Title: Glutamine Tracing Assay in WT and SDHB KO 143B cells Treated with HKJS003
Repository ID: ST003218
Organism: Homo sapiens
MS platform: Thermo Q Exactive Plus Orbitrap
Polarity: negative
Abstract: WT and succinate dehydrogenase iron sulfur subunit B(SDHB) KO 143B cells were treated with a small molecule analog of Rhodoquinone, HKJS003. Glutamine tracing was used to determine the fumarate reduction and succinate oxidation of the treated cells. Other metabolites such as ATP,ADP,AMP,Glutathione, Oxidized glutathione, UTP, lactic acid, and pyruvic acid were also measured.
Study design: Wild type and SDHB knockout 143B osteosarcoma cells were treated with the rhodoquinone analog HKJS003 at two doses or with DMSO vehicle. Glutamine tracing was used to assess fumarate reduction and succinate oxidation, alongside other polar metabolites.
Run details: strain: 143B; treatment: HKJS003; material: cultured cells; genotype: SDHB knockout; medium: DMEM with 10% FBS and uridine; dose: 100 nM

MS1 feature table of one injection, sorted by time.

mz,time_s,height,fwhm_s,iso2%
271.228,530,5.6e4,23,-
244.141,530,5.1e4,4,-
329.112,531,1.8e5,8,-
700.261,531,8.2e4,6,-
127.075,531,7.1e4,6,-
670.263,531,5.7e4,8,-
358.159,531,5.1e4,9,-
278.047,531,5.0e4,14,-
154.027,533,2.8e5,14,-
113.034,533,1.7e5,20,-
246.063,533,1.5e5,11,-
237.089,533,1.0e5,4,-
229.084,533,9.2e4,4,-
251.105,533,8.6e4,4,-
143.034,533,8.6e4,20,-
226.073,533,7.7e4,4,-
224.094,533,7.5e4,4,-
245.055,533,7.2e4,6,-
343.127,533,6.7e4,10,-
231.089,533,5.9e4,4,-
356.111,533,5.5e4,11,-
357.108,533,5.1e4,8,-
238.073,533,5.1e4,3,-
357.155,534,2.6e5,9,-
343.091,534,2.4e5,12,-
243.075,534,1.6e5,11,-
301.046,534,1.3e5,14,-
411.131,534,1.1e5,11,-
117.068,534,1.1e5,63,-
125.023,534,6.4e4,11,-
99.007,534,5.8e4,6,-
427.125,534,3.4e5,9,3
365.125,534,1.5e5,10,-
91.043,535,3.4e5,11,-
119.016,535,2.2e5,13,-
98.973,535,1.5e5,11,-
123.992,535,1.3e5,11,-
167.034,535,1.2e5,9,-
242.080,535,1.0e5,11,-
217.083,535,9.0e4,10,-
